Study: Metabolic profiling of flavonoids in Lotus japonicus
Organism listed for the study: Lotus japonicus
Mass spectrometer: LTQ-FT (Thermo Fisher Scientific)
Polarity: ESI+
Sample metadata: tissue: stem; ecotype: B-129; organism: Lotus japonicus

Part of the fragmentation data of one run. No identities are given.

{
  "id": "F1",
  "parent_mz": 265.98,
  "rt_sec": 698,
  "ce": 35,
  "mz_values": [249.00],
  "intensity_values": [100]
}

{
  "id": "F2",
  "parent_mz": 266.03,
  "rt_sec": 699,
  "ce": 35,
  "mz_values": [249.03],
  "intensity_values": [100]
}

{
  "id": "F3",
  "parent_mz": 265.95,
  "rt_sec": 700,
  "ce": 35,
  "mz_values": [249.05],
  "intensity_values": [100]
}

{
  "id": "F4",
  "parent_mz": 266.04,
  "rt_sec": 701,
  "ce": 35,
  "mz_values": [249.04],
  "intensity_values": [100]
}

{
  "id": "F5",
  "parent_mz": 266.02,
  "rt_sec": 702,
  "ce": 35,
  "mz_values": [249.05],
  "intensity_values": [100]
}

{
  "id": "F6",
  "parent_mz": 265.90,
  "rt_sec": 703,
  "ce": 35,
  "mz_values": [249.08],
  "intensity_values": [100]
}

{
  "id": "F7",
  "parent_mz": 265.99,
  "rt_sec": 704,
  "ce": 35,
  "mz_values": [249.03],
  "intensity_values": [100]
}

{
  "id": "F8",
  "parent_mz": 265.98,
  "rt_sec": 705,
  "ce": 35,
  "mz_values": [249.02],
  "intensity_values": [100]
}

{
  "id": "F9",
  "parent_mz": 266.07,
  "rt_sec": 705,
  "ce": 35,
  "mz_values": [249.15],
  "intensity_values": [100]
}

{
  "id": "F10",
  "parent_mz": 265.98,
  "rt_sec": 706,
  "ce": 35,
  "mz_values": [249.05,247.05],
  "intensity_values": [100,1]
}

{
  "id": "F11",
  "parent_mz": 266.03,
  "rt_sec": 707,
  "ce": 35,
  "mz_values": [249.06],
  "intensity_values": [100]
}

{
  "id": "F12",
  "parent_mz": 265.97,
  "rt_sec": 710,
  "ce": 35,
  "mz_values": [249.02],
  "intensity_values": [100]
}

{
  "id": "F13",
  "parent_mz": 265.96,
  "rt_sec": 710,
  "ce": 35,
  "mz_values": [249.00],
  "intensity_values": [100]
}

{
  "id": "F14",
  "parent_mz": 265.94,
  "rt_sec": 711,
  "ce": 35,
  "mz_values": [249.16],
  "intensity_values": [100]
}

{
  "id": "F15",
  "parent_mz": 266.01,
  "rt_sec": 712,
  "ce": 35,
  "mz_values": [249.08],
  "intensity_values": [100]
}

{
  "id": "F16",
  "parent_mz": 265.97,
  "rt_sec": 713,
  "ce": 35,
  "mz_values": [249.11],
  "intensity_values": [100]
}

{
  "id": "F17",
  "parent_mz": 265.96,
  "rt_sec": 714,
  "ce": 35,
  "mz_values": [249.10],
  "intensity_values": [100]
}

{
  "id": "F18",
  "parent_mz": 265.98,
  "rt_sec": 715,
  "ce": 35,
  "mz_values": [249.05],
  "intensity_values": [100]
}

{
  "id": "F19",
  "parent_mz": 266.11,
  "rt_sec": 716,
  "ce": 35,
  "mz_values": [249.02],
  "intensity_values": [100]
}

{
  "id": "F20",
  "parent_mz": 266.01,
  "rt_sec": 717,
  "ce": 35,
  "mz_values": [249.08],
  "intensity_values": [100]
}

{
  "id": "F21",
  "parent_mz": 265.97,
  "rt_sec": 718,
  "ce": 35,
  "mz_values": [249.03],
  "intensity_values": [100]
}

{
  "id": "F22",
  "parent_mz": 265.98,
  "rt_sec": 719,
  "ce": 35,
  "mz_values": [249.12],
  "intensity_values": [100]
}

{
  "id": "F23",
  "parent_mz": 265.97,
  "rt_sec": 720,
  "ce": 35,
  "mz_values": [249.04],
  "intensity_values": [100]
}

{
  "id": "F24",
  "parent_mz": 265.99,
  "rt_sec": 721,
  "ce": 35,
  "mz_values": [249.12],
  "intensity_values": [100]
}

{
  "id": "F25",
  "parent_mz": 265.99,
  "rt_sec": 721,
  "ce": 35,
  "mz_values": [249.04],
  "intensity_values": [100]
}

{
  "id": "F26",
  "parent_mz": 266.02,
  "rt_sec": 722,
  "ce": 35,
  "mz_values": [249.07],
  "intensity_values": [100]
}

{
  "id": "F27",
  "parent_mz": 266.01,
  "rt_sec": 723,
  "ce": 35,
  "mz_values": [249.02],
  "intensity_values": [100]
}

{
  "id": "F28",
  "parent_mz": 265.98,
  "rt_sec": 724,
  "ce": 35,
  "mz_values": [249.06],
  "intensity_values": [100]
}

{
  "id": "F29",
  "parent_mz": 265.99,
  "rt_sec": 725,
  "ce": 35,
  "mz_values": [249.02],
  "intensity_values": [100]
}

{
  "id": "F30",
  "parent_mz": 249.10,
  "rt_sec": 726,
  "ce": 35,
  "mz_values": [172.97,115.08,117.03,174.99,230.99,101.02,173.97,132.99,116.23,193.27],
  "intensity_values": [100,38,11,9,7,6,4,2,2,2]
}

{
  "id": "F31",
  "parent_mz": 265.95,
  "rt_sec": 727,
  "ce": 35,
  "mz_values": [249.07],
  "intensity_values": [100]
}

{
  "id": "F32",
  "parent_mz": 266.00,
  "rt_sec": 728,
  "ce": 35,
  "mz_values": [249.07],
  "intensity_values": [100]
}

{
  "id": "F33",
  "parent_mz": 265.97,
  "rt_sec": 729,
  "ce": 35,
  "mz_values": [249.05],
  "intensity_values": [100]
}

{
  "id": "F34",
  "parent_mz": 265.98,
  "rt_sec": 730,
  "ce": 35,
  "mz_values": [249.02],
  "intensity_values": [100]
}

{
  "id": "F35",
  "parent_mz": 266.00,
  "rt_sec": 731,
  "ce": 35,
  "mz_values": [249.09],
  "intensity_values": [100]
}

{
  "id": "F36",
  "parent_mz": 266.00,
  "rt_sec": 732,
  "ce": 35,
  "mz_values": [249.04],
  "intensity_values": [100]
}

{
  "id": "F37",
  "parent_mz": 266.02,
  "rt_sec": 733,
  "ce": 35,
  "mz_values": [249.08],
  "intensity_values": [100]
}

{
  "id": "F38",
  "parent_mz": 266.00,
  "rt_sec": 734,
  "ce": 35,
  "mz_values": [249.05],
  "intensity_values": [100]
}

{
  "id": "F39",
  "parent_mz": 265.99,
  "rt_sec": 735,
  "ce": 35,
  "mz_values": [249.01],
  "intensity_values": [100]
}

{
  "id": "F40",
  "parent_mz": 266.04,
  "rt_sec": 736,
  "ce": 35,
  "mz_values": [249.05],
  "intensity_values": [100]
}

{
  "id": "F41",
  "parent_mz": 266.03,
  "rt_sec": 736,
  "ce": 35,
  "mz_values": [249.03],
  "intensity_values": [100]
}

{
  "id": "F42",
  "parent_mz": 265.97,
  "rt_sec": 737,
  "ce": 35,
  "mz_values": [249.06],
  "intensity_values": [100]
}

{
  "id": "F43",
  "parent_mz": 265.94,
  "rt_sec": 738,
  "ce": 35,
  "mz_values": [249.06],
  "intensity_values": [100]
}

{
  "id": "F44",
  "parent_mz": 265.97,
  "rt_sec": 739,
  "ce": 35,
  "mz_values": [249.01],
  "intensity_values": [100]
}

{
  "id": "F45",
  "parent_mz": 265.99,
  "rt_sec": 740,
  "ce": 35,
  "mz_values": [249.04],
  "intensity_values": [100]
}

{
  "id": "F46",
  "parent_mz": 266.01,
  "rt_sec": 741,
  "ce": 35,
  "mz_values": [249.03],
  "intensity_values": [100]
}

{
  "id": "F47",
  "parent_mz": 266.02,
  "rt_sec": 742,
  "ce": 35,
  "mz_values": [249.05,247.17],
  "intensity_values": [100,1]
}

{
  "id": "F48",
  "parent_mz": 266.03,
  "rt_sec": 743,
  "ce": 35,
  "mz_values": [249.02],
  "intensity_values": [100]
}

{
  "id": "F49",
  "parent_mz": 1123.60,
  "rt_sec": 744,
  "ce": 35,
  "mz_values": [1065.68,1066.62,1105.68,1067.63,1106.68,994.64,995.59,1037.63,1107.84,1095.58],
  "intensity_values": [100,62,24,17,15,6,5,4,4,3]
}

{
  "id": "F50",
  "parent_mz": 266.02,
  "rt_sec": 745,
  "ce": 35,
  "mz_values": [249.04],
  "intensity_values": [100]
}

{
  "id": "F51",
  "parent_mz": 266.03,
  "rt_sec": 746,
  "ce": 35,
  "mz_values": [249.05],
  "intensity_values": [100]
}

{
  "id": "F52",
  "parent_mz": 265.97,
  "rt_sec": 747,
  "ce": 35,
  "mz_values": [249.05],
  "intensity_values": [100]
}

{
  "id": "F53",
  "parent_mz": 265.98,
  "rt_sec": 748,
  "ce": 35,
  "mz_values": [249.11],
  "intensity_values": [100]
}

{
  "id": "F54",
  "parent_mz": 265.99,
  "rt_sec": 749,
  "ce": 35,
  "mz_values": [249.04],
  "intensity_values": [100]
}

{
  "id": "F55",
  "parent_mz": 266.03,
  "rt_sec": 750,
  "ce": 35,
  "mz_values": [249.02,183.60],
  "intensity_values": [100,1]
}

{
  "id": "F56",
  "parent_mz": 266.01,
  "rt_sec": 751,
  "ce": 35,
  "mz_values": [249.02,183.68],
  "intensity_values": [100,1]
}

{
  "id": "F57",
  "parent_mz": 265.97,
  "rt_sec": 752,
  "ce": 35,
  "mz_values": [249.05,183.67],
  "intensity_values": [100,1]
}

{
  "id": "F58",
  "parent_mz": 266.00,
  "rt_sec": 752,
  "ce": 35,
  "mz_values": [249.07],
  "intensity_values": [100]
}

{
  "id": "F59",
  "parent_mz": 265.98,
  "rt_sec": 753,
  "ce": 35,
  "mz_values": [249.00],
  "intensity_values": [100]
}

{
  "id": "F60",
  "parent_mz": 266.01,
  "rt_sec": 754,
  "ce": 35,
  "mz_values": [249.10],
  "intensity_values": [100]
}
